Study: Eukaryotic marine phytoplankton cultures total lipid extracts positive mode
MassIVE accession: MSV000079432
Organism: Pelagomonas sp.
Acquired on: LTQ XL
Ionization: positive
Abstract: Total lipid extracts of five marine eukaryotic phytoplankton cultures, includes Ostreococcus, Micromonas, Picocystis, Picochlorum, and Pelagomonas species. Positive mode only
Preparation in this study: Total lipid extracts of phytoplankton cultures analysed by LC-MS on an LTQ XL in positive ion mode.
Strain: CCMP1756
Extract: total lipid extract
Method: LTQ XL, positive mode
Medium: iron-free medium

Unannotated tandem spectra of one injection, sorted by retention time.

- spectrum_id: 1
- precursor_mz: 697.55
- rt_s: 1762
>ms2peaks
197.231 = 3735 / 199.163 = 2910 / 205.226 = 1725 / 209.111 = 3083 / 211.078 = 3359 / 213.178 = 2822 / 215.199 = 1614 / 217.155 = 1786
221.201 = 1654 / 223.143 = 4065 / 227.197 = 2847 / 229.186 = 1802 / 239.079 = 2634 / 251.194 = 1710 / 253.224 = 3276 / 267.185 = 1633
295.305 = 3108 / 311.337 = 1677 / 369.264 = 4155 / 385.304 = 8008 / 386.304 = 2642 / 387.426 = 10000

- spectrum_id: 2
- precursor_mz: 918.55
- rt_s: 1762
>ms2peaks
487.239 = 964 / 489.396 = 415 / 514.254 = 396 / 588.284 = 999 / 590.351 = 861 / 697.642 = 375 / 707.023 = 331 / 717.481 = 1901
718.528 = 1284 / 719.516 = 7993 / 720.506 = 3240 / 735.451 = 1075 / 736.412 = 384 / 737.497 = 3093 / 738.547 = 1387 / 815.433 = 3879
816.654 = 2761 / 817.465 = 10000 / 818.440 = 5239 / 820.452 = 615 / 900.670 = 472

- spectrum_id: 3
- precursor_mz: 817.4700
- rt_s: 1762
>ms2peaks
718.505 = 1968 / 719.507 = 10000 / 720.591 = 3948

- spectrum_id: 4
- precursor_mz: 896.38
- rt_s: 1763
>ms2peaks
695.499 = 1644 / 696.732 = 2576 / 697.518 = 10000 / 698.564 = 726

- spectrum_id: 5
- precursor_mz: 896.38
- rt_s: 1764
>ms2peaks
387.292 = 403 / 695.532 = 9839 / 696.654 = 5112 / 697.540 = 10000 / 698.656 = 556

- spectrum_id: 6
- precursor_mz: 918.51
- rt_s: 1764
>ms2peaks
487.403 = 402 / 588.243 = 312 / 697.615 = 533 / 717.520 = 2883 / 718.552 = 1859 / 719.521 = 6621 / 720.593 = 1686 / 735.613 = 1887
736.706 = 763 / 737.607 = 3379 / 738.645 = 706 / 815.373 = 4116 / 816.435 = 2786 / 817.453 = 10000 / 818.597 = 2559 / 820.435 = 545

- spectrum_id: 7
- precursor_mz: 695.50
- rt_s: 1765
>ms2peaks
195.129 = 1046 / 197.109 = 1882 / 199.117 = 1410 / 201.125 = 2391 / 209.211 = 2170 / 211.175 = 3115 / 213.163 = 2499 / 215.110 = 1437
221.078 = 1260 / 223.205 = 2433 / 225.145 = 3457 / 227.074 = 1632 / 237.242 = 1196 / 239.199 = 2168 / 241.233 = 1111 / 245.145 = 919
251.132 = 975 / 253.044 = 1417 / 265.099 = 958 / 311.153 = 1114 / 367.217 = 3801 / 385.292 = 10000

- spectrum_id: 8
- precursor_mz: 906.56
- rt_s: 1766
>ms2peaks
428.400 = 1006 / 516.310 = 822 / 574.451 = 660 / 576.396 = 10000 / 577.504 = 2017 / 594.413 = 6201 / 595.396 = 1949 / 605.575 = 908
699.533 = 576 / 700.590 = 419 / 846.571 = 1788 / 847.581 = 563 / 887.581 = 364 / 888.786 = 459

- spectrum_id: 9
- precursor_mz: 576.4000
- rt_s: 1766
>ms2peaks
181.062 = 610 / 204.083 = 1495 / 209.112 = 515 / 246.149 = 2013 / 264.111 = 3486 / 294.315 = 543 / 298.316 = 615 / 311.177 = 1926
316.250 = 718 / 387.428 = 3032 / 405.418 = 915 / 414.497 = 902 / 415.304 = 584 / 458.486 = 519 / 466.689 = 560 / 484.132 = 543
488.287 = 571 / 516.470 = 10000 / 517.409 = 1906 / 548.631 = 562 / 558.060 = 1039 / 558.762 = 1071

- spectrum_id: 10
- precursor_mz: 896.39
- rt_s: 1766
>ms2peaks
695.534 = 6084 / 696.646 = 4167 / 697.554 = 10000

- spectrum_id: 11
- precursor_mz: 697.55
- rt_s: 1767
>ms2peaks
199.252 = 2759 / 207.090 = 2429 / 209.123 = 1997 / 211.065 = 3435 / 215.127 = 1962 / 221.210 = 3943 / 223.146 = 1853 / 225.185 = 2483
227.246 = 2075 / 237.076 = 3594 / 239.229 = 2590 / 241.041 = 1606 / 243.219 = 2214 / 257.244 = 1515 / 267.142 = 1726 / 275.033 = 1897
283.265 = 1781 / 293.289 = 2384 / 385.404 = 7637 / 386.273 = 3115 / 387.347 = 10000 / 587.528 = 1647

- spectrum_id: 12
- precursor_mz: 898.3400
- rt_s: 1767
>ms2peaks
697.503 = 10000 / 698.515 = 5176 / 699.539 = 1594

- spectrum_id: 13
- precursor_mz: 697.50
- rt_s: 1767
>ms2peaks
193.069 = 2169 / 195.031 = 1772 / 197.188 = 3469 / 199.025 = 2452 / 201.251 = 2576 / 203.111 = 2482 / 209.151 = 3579 / 211.195 = 3560
213.096 = 1904 / 215.147 = 3391 / 225.155 = 2495 / 227.172 = 1967 / 237.217 = 2720 / 239.158 = 3994 / 295.223 = 4622 / 369.447 = 3567
385.389 = 10000 / 386.471 = 3184 / 387.359 = 9771 / 388.412 = 1913 / 606.791 = 1924 / 623.614 = 2421

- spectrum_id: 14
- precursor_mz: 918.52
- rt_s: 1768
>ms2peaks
487.301 = 606 / 514.413 = 551 / 588.374 = 1075 / 590.322 = 634 / 696.362 = 320 / 697.459 = 808 / 707.066 = 357 / 717.504 = 3376
718.623 = 2318 / 719.565 = 6230 / 720.600 = 2986 / 735.598 = 1646 / 736.698 = 854 / 737.530 = 2273 / 738.605 = 1122 / 742.909 = 332
815.460 = 5830 / 816.497 = 3323 / 817.487 = 10000 / 818.443 = 4045 / 820.607 = 319 / 872.773 = 407

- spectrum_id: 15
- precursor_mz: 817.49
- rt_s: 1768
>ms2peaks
718.412 = 3494 / 719.516 = 10000 / 720.585 = 4292

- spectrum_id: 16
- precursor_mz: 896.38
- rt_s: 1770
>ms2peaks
695.472 = 5635 / 696.480 = 3933 / 697.489 = 10000 / 698.687 = 429

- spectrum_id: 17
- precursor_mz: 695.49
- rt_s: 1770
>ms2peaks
192.930 = 871 / 195.121 = 1204 / 197.222 = 821 / 201.205 = 850 / 207.214 = 1041 / 211.195 = 1400 / 213.149 = 1644 / 215.139 = 864
221.123 = 2405 / 223.166 = 2603 / 225.243 = 1328 / 227.149 = 1160 / 237.134 = 2079 / 239.155 = 1892 / 241.184 = 830 / 249.172 = 751
251.176 = 762 / 253.214 = 1075 / 297.211 = 1074 / 367.389 = 1923 / 383.260 = 1003 / 385.366 = 10000

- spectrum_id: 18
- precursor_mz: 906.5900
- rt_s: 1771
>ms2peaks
313.259 = 302 / 387.355 = 494 / 428.430 = 900 / 516.003 = 431 / 516.620 = 315 / 574.465 = 1068 / 576.366 = 10000 / 577.502 = 1886
592.461 = 695 / 593.469 = 458 / 594.476 = 5601 / 595.537 = 1294 / 605.578 = 474 / 647.627 = 303 / 699.649 = 862 / 844.560 = 472
846.592 = 1517 / 847.642 = 916 / 888.879 = 427

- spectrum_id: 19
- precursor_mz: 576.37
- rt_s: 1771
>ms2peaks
204.128 = 3303 / 205.214 = 1479 / 246.072 = 1385 / 264.122 = 6714 / 265.194 = 1230 / 295.168 = 2585 / 311.370 = 855 / 312.198 = 608
313.377 = 1116 / 384.375 = 955 / 387.375 = 1516 / 388.181 = 731 / 415.415 = 1039 / 423.432 = 997 / 426.273 = 1154 / 430.517 = 697
444.489 = 572 / 452.163 = 732 / 515.849 = 2295 / 516.495 = 10000 / 517.435 = 1283 / 558.400 = 2993

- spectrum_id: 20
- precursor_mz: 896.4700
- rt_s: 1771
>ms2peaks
695.518 = 5947 / 696.534 = 4790 / 697.528 = 10000

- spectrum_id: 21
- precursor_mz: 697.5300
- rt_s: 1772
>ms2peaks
197.091 = 1599 / 199.239 = 1748 / 209.166 = 2678 / 211.087 = 3354 / 213.259 = 1748 / 215.111 = 1539 / 221.149 = 1674 / 223.196 = 2866
225.210 = 3113 / 227.260 = 3201 / 239.112 = 2290 / 245.142 = 1729 / 253.249 = 1759 / 254.203 = 2357 / 255.150 = 2262 / 267.292 = 1543
269.181 = 2217 / 295.257 = 2898 / 369.281 = 1759 / 385.324 = 9839 / 386.241 = 2546 / 387.367 = 10000

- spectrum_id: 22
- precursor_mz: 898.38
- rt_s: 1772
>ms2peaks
697.463 = 10000 / 698.528 = 4390 / 699.596 = 1364

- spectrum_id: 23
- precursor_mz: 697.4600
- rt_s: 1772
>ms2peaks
195.126 = 3064 / 197.204 = 3298 / 199.146 = 1912 / 206.998 = 2134 / 209.167 = 2194 / 211.198 = 3430 / 213.205 = 2162 / 219.266 = 2113
223.165 = 1980 / 225.161 = 2603 / 259.010 = 2228 / 269.293 = 3445 / 293.360 = 3789 / 295.320 = 2328 / 369.222 = 2773 / 385.231 = 10000
386.360 = 2778 / 387.270 = 8857 / 605.579 = 2485 / 613.525 = 1962 / 623.718 = 2625 / 641.636 = 3411

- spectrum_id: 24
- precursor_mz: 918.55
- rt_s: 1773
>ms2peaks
487.208 = 903 / 514.333 = 693 / 588.336 = 1532 / 589.340 = 726 / 590.337 = 576 / 696.712 = 414 / 697.685 = 443 / 707.150 = 389
717.495 = 4836 / 718.592 = 2252 / 719.546 = 7437 / 720.611 = 3596 / 735.528 = 2593 / 736.501 = 1298 / 737.622 = 3723 / 738.604 = 1016
742.983 = 439 / 815.396 = 7524 / 816.464 = 4678 / 817.457 = 10000 / 818.455 = 3933 / 900.800 = 390

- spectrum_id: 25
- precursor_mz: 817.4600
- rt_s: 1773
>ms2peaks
717.834 = 603 / 718.514 = 3765 / 719.472 = 10000 / 720.556 = 3948

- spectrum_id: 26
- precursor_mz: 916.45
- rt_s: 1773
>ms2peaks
487.310 = 441 / 588.385 = 1055 / 695.567 = 529 / 717.499 = 5845 / 718.627 = 2014 / 735.551 = 2852 / 736.540 = 836 / 815.418 = 10000
816.497 = 2959 / 818.573 = 336

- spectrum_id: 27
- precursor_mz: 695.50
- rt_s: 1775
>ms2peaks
197.084 = 1442 / 199.176 = 1235 / 201.121 = 1888 / 207.189 = 1035 / 209.078 = 2920 / 211.164 = 2720 / 213.135 = 1548 / 219.134 = 1077
223.169 = 2455 / 225.162 = 1892 / 227.156 = 1265 / 237.066 = 2466 / 239.267 = 1324 / 247.107 = 1302 / 251.164 = 1573 / 283.220 = 1176
289.246 = 1193 / 293.280 = 1091 / 311.173 = 956 / 349.311 = 1375 / 367.236 = 2335 / 385.410 = 10000

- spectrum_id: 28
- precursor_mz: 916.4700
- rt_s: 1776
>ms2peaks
487.352 = 833 / 589.289 = 508 / 695.477 = 526 / 717.537 = 6406 / 718.603 = 2131 / 735.563 = 3677 / 736.596 = 753 / 815.369 = 10000
816.371 = 2440 / 818.590 = 515

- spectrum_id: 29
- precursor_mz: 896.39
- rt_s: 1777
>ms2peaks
695.554 = 9731 / 696.552 = 6367 / 697.516 = 10000

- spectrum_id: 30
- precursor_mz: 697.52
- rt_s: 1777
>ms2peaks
195.214 = 1493 / 199.133 = 2452 / 201.046 = 2477 / 207.079 = 2039 / 211.082 = 2009 / 213.238 = 1924 / 223.125 = 2083 / 225.137 = 2094
231.121 = 1544 / 233.231 = 2023 / 235.181 = 2073 / 236.999 = 1525 / 239.183 = 2013 / 253.317 = 2524 / 263.291 = 1564 / 267.056 = 1558
295.268 = 1960 / 367.382 = 1606 / 369.414 = 1523 / 385.365 = 10000 / 387.305 = 4810 / 623.450 = 1556
